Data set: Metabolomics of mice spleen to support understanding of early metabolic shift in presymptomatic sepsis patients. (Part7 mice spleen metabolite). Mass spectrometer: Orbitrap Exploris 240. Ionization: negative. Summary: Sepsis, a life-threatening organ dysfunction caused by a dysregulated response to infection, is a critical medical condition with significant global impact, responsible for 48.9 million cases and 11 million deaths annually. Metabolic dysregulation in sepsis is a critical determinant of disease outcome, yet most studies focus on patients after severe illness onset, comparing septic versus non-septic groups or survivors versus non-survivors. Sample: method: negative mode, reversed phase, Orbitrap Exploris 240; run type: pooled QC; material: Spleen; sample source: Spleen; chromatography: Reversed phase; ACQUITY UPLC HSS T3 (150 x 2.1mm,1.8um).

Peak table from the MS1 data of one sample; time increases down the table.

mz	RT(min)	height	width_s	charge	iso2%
414.014	1.35	1.2e5	3	-	-
345.864	1.35	1.2e5	3	-	-
377.049	1.35	1.1e5	3	-	-
347.861	1.35	9.6e4	3	-	-
284.947	1.35	8.5e4	3	-	-
310.895	1.35	7.8e4	3	-	-
254.986	1.35	7.7e4	3	-	-
313.881	1.35	6.3e4	3	-	-
423.963	1.35	6.0e4	3	-	-
279.945	1.35	6.0e4	3	-	-
262.105	1.36	4.7e5	3	1	11
283.939	1.36	8.7e4	5	-	-
102.934	1.36	6.8e4	37	-	-
225.897	1.37	3.5e5	7	1	-
157.037	1.37	2.9e5	3	-	-
215.905	1.37	2.7e5	3	-	-
135.902	1.37	2.7e5	7	-	-
274.152	1.37	2.5e5	3	-	-
288.132	1.37	2.5e5	3	-	-
179.928	1.37	1.9e5	2	-	-
304.870	1.37	1.6e5	10	1	-
217.902	1.37	1.6e5	3	-	-
270.121	1.37	1.3e5	3	-	-
189.957	1.37	1.2e5	2	-	-
137.899	1.37	1.0e5	6	-	-
274.070	1.37	8.1e4	3	-	-
225.934	1.37	5.6e4	2	-	-
181.925	1.37	5.5e4	2	-	-
136.863	1.38	1.8e5	9	-	-
126.881	1.38	1.1e5	4	-	-
170.871	1.38	7.5e4	5	-	-
136.910	1.38	7.5e4	5	-	-
289.116	1.38	7.4e4	3	-	-
229.874	1.38	7.4e4	7	-	-
128.878	1.38	7.2e4	5	-	-
187.861	1.38	6.9e4	5	-	-
170.833	1.38	6.8e4	9	-	-
172.868	1.38	5.8e4	4	-	-
134.865	1.39	4.1e5	9	-	-
313.953	1.39	3.7e5	3	-	-
215.160	1.39	3.6e5	3	-	-
105.019	1.39	2.9e5	3	-	-
206.103	1.39	2.5e5	3	-	-
315.950	1.39	2.4e5	3	-	-
152.120	1.39	1.8e5	3	-	-
323.982	1.39	1.4e5	3	-	-
334.011	1.39	9.4e4	3	-	-
183.848	1.39	8.8e4	5	-	-
278.984	1.39	5.8e4	3	-	-
256.955	1.39	5.7e4	7	-	-
349.868	1.39	5.6e4	5	-	-
146.082	1.40	1.6e5	3	-	-
339.838	1.40	1.2e5	11	1	45
215.068	1.41	2.6e5	3	-	-
348.859	1.41	1.5e5	10	-	-
343.995	1.43	1.8e5	5	1	-
227.895	1.43	1.4e5	7	-	-
131.046	1.43	1.3e5	4	-	-
225.055	1.43	1.2e5	3	-	-
259.023	1.43	1.1e5	4	-	-
321.966	1.43	9.7e4	3	-	-
263.961	1.43	8.6e4	3	-	-
75.009	1.43	6.6e4	9	-	-
274.859	1.43	6.1e4	10	-	-
243.062	1.44	1.1e5	3	-	-
389.168	1.45	4.0e5	3	1	-
283.943	1.45	2.1e5	4	-	-
285.940	1.45	1.5e5	4	-	-
207.045	1.45	1.2e5	3	-	-
337.039	1.45	5.6e4	6	-	-
88.040	1.46	3.5e5	3	-	-
351.105	1.46	2.3e5	3	-	-
115.088	1.46	2.0e5	3	-	-
333.094	1.46	1.7e5	3	-	-
168.030	1.46	1.0e5	3	-	-
276.114	1.46	1.0e5	3	-	-
416.064	1.46	7.7e4	3	-	-
257.995	1.46	7.6e4	4	-	-
274.105	1.47	4.7e5	3	-	-
160.062	1.47	3.1e5	3	-	-
260.089	1.47	3.0e5	3	-	-
283.079	1.47	3.0e5	4	1	-
328.037	1.47	2.8e5	3	-	-
220.083	1.47	2.6e5	3	1	-
373.058	1.47	2.0e5	3	-	-
259.987	1.47	1.7e5	3	-	-
417.918	1.47	1.6e5	3	1	-
119.035	1.47	1.4e5	3	-	-
374.042	1.47	1.3e5	3	-	-
266.088	1.47	1.3e5	3	-	-
363.029	1.47	9.8e4	3	-	-
267.994	1.47	9.3e4	3	-	-
259.003	1.47	8.7e4	3	-	-
214.989	1.47	8.6e4	3	-	-
248.974	1.47	8.0e4	3	-	-
101.024	1.47	6.0e4	4	-	-
371.042	1.47	5.9e4	3	-	-
304.000	1.48	1.7e5	4	-	-
87.009	1.48	1.6e5	4	-	-
293.972	1.48	1.5e5	4	-	-
308.099	1.48	1.4e5	3	-	-
388.058	1.48	1.1e5	3	-	-
249.957	1.48	7.2e4	3	-	-
323.023	1.48	6.3e4	10	-	-
164.836	1.49	1.1e5	3	-	-
308.971	1.49	9.8e4	4	-	-
565.048	1.49	8.5e4	5	1	-
239.930	1.49	6.9e4	4	-	-
319.000	1.49	6.4e4	4	-	-
365.005	1.49	6.2e4	3	-	-
162.839	1.50	3.1e5	3	-	-
160.842	1.50	3.0e5	3	-	-
273.911	1.50	2.2e5	3	-	-
237.934	1.50	1.6e5	3	-	-
275.908	1.50	1.5e5	3	-	-
344.947	1.50	1.4e5	3	-	-
354.976	1.50	1.0e5	3	-	-
346.944	1.50	9.2e4	3	-	-
134.988	1.50	8.2e4	4	-	-
126.881	1.50	7.9e4	3	-	-
170.871	1.50	7.6e4	3	-	-
256.955	1.50	6.8e4	3	-	-
170.833	1.50	6.8e4	3	-	-
172.868	1.50	5.9e4	5	-	-
128.878	1.50	5.6e4	3	-	-
127.870	1.52	4.7e5	3	-	-
227.894	1.52	3.5e5	3	-	-
205.840	1.52	3.3e5	3	-	-
207.837	1.52	3.0e5	3	-	-
137.899	1.52	2.7e5	3	-	-
197.902	1.52	2.7e5	3	-	-
155.874	1.52	2.2e5	4	-	-
219.845	1.52	1.7e5	3	-	-
157.872	1.52	1.5e5	3	-	-
163.847	1.52	1.4e5	2	-	-
229.874	1.52	1.3e5	3	-	-
197.808	1.52	1.2e5	3	-	-
161.850	1.52	1.2e5	2	-	-
221.842	1.52	1.2e5	3	-	-
195.811	1.52	1.1e5	3	-	-
255.822	1.52	1.0e5	3	-	-
123.902	1.52	1.0e5	3	-	-
219.863	1.52	9.0e4	3	-	-
209.834	1.52	8.8e4	3	-	-
199.899	1.52	8.6e4	3	-	-
179.936	1.52	8.3e4	5	-	-
199.805	1.52	7.9e4	3	-	-
187.874	1.52	7.7e4	3	-	-
239.903	1.52	7.5e4	4	-	-
180.900	1.52	6.8e4	3	-	-
189.870	1.52	6.0e4	3	-	-
100.934	1.53	9.9e4	5	-	-
173.926	1.53	5.6e4	5	-	-
533.106	1.54	4.9e5	2	-	-
258.075	1.54	4.0e5	3	-	-
222.098	1.54	2.9e5	3	-	-
116.929	1.54	2.2e5	17	-	-
590.194	1.54	6.4e4	4	-	-
145.062	1.55	4.5e5	3	-	-
128.035	1.55	4.5e5	3	-	-
248.071	1.55	3.7e5	4	-	-
246.110	1.55	3.7e5	3	-	-
89.024	1.55	3.5e5	12	-	-
365.066	1.55	3.1e5	2	-	-
279.036	1.55	3.0e5	2	-	-
232.931	1.55	2.9e5	3	-	-
130.062	1.55	2.2e5	3	-	-
205.035	1.55	2.0e5	3	-	-
218.080	1.55	1.7e5	2	-	-
162.982	1.55	1.6e5	6	-	-
146.046	1.55	1.4e5	3	-	-
375.189	1.55	1.4e5	2	-	-
229.937	1.55	1.3e5	3	-	-
185.947	1.55	1.2e5	3	-	-
157.931	1.55	1.2e5	3	-	-
250.003	1.55	1.1e5	3	-	-
242.151	1.55	9.7e4	2	-	-
143.952	1.55	9.1e4	3	-	-
160.062	1.55	7.7e4	3	-	-
149.046	1.55	7.5e4	3	-	-
175.072	1.55	6.8e4	2	-	-
132.030	1.55	6.7e4	3	-	-
141.936	1.55	6.4e4	3	-	-
189.940	1.55	5.9e4	5	-	-
71.014	1.56	4.6e5	3	-	-
85.030	1.56	3.5e5	3	-	-
331.948	1.56	2.3e5	3	1	-
219.015	1.56	2.0e5	3	-	-
445.158	1.56	2.0e5	2	-	-
236.005	1.56	2.0e5	4	-	-
175.025	1.56	1.9e5	3	-	-
383.047	1.56	1.7e5	3	-	-
103.004	1.56	1.5e5	3	-	-
113.989	1.56	1.3e5	5	-	-
83.014	1.56	1.1e5	3	-	-
237.025	1.56	1.1e5	3	-	-
145.014	1.56	8.0e4	3	-	-
101.024	1.56	6.6e4	4	-	-
355.009	1.57	1.7e5	4	-	-
435.958	1.57	1.6e5	4	-	-
290.088	1.57	8.2e4	4	-	-
272.934	1.57	8.0e4	3	-	-
353.055	1.57	8.0e4	3	-	-
289.937	1.58	1.4e5	10	-	-
335.942	1.58	9.2e4	4	-	-
306.989	1.58	8.7e4	4	-	-
167.017	1.58	6.8e4	3	-	-
315.885	1.59	5.0e5	8	1	59
115.004	1.59	3.2e5	3	-	-
351.861	1.59	6.6e4	3	-	-
106.981	1.59	5.9e4	3	-	-
353.858	1.59	5.5e4	6	-	-
221.902	1.61	9.6e4	3	-	-
125.018	1.61	7.2e4	3	-	-
329.008	1.62	7.7e4	3	-	-
116.928	1.63	1.6e5	3	-	-
339.838	1.63	7.0e4	6	-	-
325.913	1.65	1.4e5	12	-	-
279.908	1.65	1.3e5	13	-	-
257.914	1.65	7.7e4	12	-	-
533.222	1.66	1.7e5	4	1	-
249.055	1.68	6.5e4	6	-	-
317.937	1.68	6.4e4	4	-	-
257.819	1.69	8.2e4	11	-	-
68.996	1.70	4.3e5	4	-	-
219.845	1.70	1.9e5	11	-	-
255.822	1.70	9.8e4	11	-	-
146.046	1.71	1.5e5	4	-	-
272.908	1.71	9.6e4	4	-	-
460.205	1.71	7.0e4	3	-	-
192.034	1.71	5.5e4	4	-	-
270.911	1.72	1.7e5	4	-	-
219.863	1.72	1.3e5	9	-	-
129.867	1.72	1.1e5	10	-	-
280.940	1.72	9.8e4	4	-	-
195.811	1.72	8.7e4	11	-	-
207.837	1.74	4.4e5	10	-	-
205.840	1.74	4.0e5	10	-	-
197.902	1.74	3.9e5	11	-	-
100.934	1.74	2.9e5	5	-	-
163.847	1.74	1.7e5	10	-	-
161.850	1.74	1.7e5	10	-	-
209.834	1.74	1.5e5	10	-	-
123.902	1.74	1.3e5	16	-	-
187.874	1.74	1.2e5	10	-	-
153.913	1.74	1.1e5	10	-	-
144.923	1.74	1.0e5	9	-	-
238.875	1.74	1.0e5	10	-	-
173.926	1.74	9.6e4	8	-	-
189.870	1.74	8.9e4	9	-	-
293.885	1.74	7.8e4	8	-	-
123.878	1.74	7.2e4	10	-	-
213.873	1.74	6.8e4	11	-	-
265.890	1.74	6.8e4	8	-	-
303.913	1.74	6.3e4	8	-	-
148.879	1.74	6.1e4	11	-	-
165.844	1.74	5.5e4	9	-	-
199.899	1.75	1.2e5	11	-	-
511.793	1.75	1.1e5	11	1	-
223.902	1.75	9.5e4	11	-	-
248.904	1.75	6.5e4	11	-	-
201.136	1.76	4.9e5	3	1	-
132.868	1.76	4.8e5	5	-	-
134.865	1.76	3.9e5	5	-	-
155.874	1.76	2.2e5	5	-	-
229.874	1.76	2.0e5	11	-	-
136.863	1.76	1.6e5	5	-	-
239.903	1.76	1.5e5	11	-	-
170.941	1.76	1.3e5	57	-	-
180.900	1.76	1.3e5	11	-	-
179.936	1.76	1.2e5	11	-	-
336.859	1.76	1.2e5	5	1	39
136.910	1.76	1.1e5	19	-	-
465.787	1.76	9.0e4	11	1	12
133.907	1.76	8.5e4	11	-	-
231.871	1.76	8.5e4	11	-	-
198.936	1.77	4.4e5	55	-	-
89.024	1.77	2.7e5	5	-	-
163.941	1.77	1.7e5	11	-	-
157.872	1.77	1.4e5	5	-	-
233.930	1.77	1.3e5	13	-	-
185.093	1.77	1.3e5	4	-	-
221.842	1.77	1.3e5	11	-	-
307.856	1.77	1.1e5	12	-	-
197.808	1.77	1.0e5	11	-	-
344.866	1.77	6.7e4	5	-	-
261.942	1.77	6.2e4	3	-	-
251.913	1.77	6.0e4	3	-	-
375.037	1.78	1.5e5	3	-	-
365.008	1.78	1.0e5	3	-	-
354.979	1.78	9.8e4	3	-	-
154.947	1.78	6.8e4	52	-	-
91.912	1.78	5.7e4	9	-	-
236.930	1.79	9.7e4	11	-	-
330.040	1.79	5.6e4	3	-	-
356.976	1.79	5.6e4	4	-	-
126.881	1.80	1.5e5	17	-	-
748.398	1.82	9.8e4	3	1	-
270.010	1.83	4.4e5	3	1	-
400.055	1.83	4.0e5	3	1	-
419.933	1.83	3.5e5	3	1	-
446.061	1.83	3.4e5	3	1	-
322.039	1.83	3.2e5	3	-	-
330.072	1.83	3.0e5	3	-	-
251.973	1.83	2.7e5	3	-	-
349.119	1.83	2.1e5	3	-	-
407.016	1.83	1.7e5	3	1	-
173.009	1.83	1.7e5	4	-	-
517.134	1.83	1.4e5	2	-	-
251.115	1.83	1.3e5	3	-	-
241.945	1.83	1.3e5	3	-	-
373.927	1.83	1.2e5	3	1	-
228.993	1.83	1.2e5	5	-	-
653.939	1.83	1.1e5	3	1	-
278.049	1.83	1.1e5	3	-	-
324.036	1.83	1.0e5	3	-	-
253.970	1.83	9.9e4	3	-	-
242.015	1.83	9.2e4	3	-	-
205.968	1.83	9.2e4	3	-	-
258.999	1.83	9.1e4	3	-	-
89.941	1.83	9.0e4	3	-	-
103.920	1.83	8.2e4	5	-	-
345.045	1.83	8.0e4	3	-	-
303.005	1.83	7.8e4	3	-	-
208.972	1.83	7.4e4	3	-	-
243.942	1.83	7.4e4	4	-	-
349.058	1.83	7.1e4	3	-	-
102.934	1.83	6.7e4	17	-	-
389.005	1.83	6.7e4	3	-	-
234.007	1.83	6.6e4	3	-	-
198.994	1.83	6.5e4	3	-	-
215.009	1.83	6.1e4	2	-	-
458.011	1.83	5.9e4	3	-	-
215.996	1.83	5.7e4	3	-	-
87.925	1.83	5.7e4	5	-	-
250.965	1.84	2.8e5	4	-	-
307.000	1.84	9.7e4	4	-	-
232.041	1.84	9.7e4	3	-	-
273.972	1.84	6.5e4	4	-	-
284.992	1.84	6.5e4	3	-	-
276.139	1.85	4.4e5	3	1	-
328.982	1.85	1.8e5	5	-	-
240.937	1.85	1.4e5	5	-	-
143.935	1.85	1.2e5	16	-	-
582.866	1.85	1.1e5	5	1	-
242.934	1.85	9.8e4	4	-	-
252.963	1.85	9.0e4	4	-	-
318.953	1.85	8.2e4	4	-	-
374.987	1.85	7.4e4	5	-	-
276.913	1.85	6.3e4	5	-	-
158.908	1.85	6.1e4	6	-	-
319.028	1.85	5.7e4	11	-	-
101.941	1.86	1.3e5	27	-	-
163.847	1.87	1.2e5	3	-	-
511.793	1.87	1.0e5	14	-	-
209.834	1.87	9.9e4	3	-	-
219.863	1.87	9.6e4	3	-	-
285.103	1.87	8.0e4	3	-	-
248.904	1.87	6.8e4	13	-	-
315.885	1.87	5.7e4	4	-	-
344.866	1.87	5.6e4	14	-	-
243.099	1.89	1.2e5	3	-	-
323.029	1.89	9.7e4	3	-	-
465.787	1.89	7.7e4	14	-	-
291.956	1.89	5.5e4	3	-	-
89.024	1.90	2.9e5	9	-	-
304.869	1.90	2.3e5	29	-	-
348.859	1.90	2.2e5	29	-	-
415.184	1.90	6.8e4	3	1	-
233.078	1.90	5.8e4	3	-	-
460.126	1.91	3.9e5	3	-	-
303.029	1.91	2.3e5	3	-	-
293.000	1.91	2.2e5	3	-	-
291.992	1.91	2.2e5	3	-	-
302.021	1.91	1.8e5	3	-	-
305.029	1.91	1.6e5	3	-	-
331.963	1.91	1.1e5	3	-	-
274.859	1.91	9.7e4	29	1	-
319.073	1.91	9.2e4	3	-	-
286.026	1.91	9.0e4	3	-	-
325.973	1.91	8.1e4	3	-	-
294.998	1.91	8.0e4	3	-	-
344.031	1.91	7.7e4	3	-	-
350.975	1.91	7.4e4	3	-	-
293.989	1.91	6.7e4	3	-	-
460.959	1.91	6.6e4	3	-	-
336.002	1.91	6.3e4	3	-	-
307.024	1.91	5.6e4	3	-	-
185.947	1.92	5.8e4	12	-	-
157.931	1.92	5.8e4	11	-	-
272.958	1.93	2.0e5	3	-	-
304.984	1.93	1.6e5	3	-	-
258.978	1.93	1.5e5	3	-	-
339.838	1.93	1.0e5	7	1	36
128.035	1.93	1.0e5	3	-	-
305.992	1.93	8.9e4	3	-	-
187.861	1.93	8.6e4	9	-	-
463.923	1.93	8.5e4	3	-	-
192.034	1.93	7.2e4	3	-	-
262.929	1.93	5.5e4	3	-	-
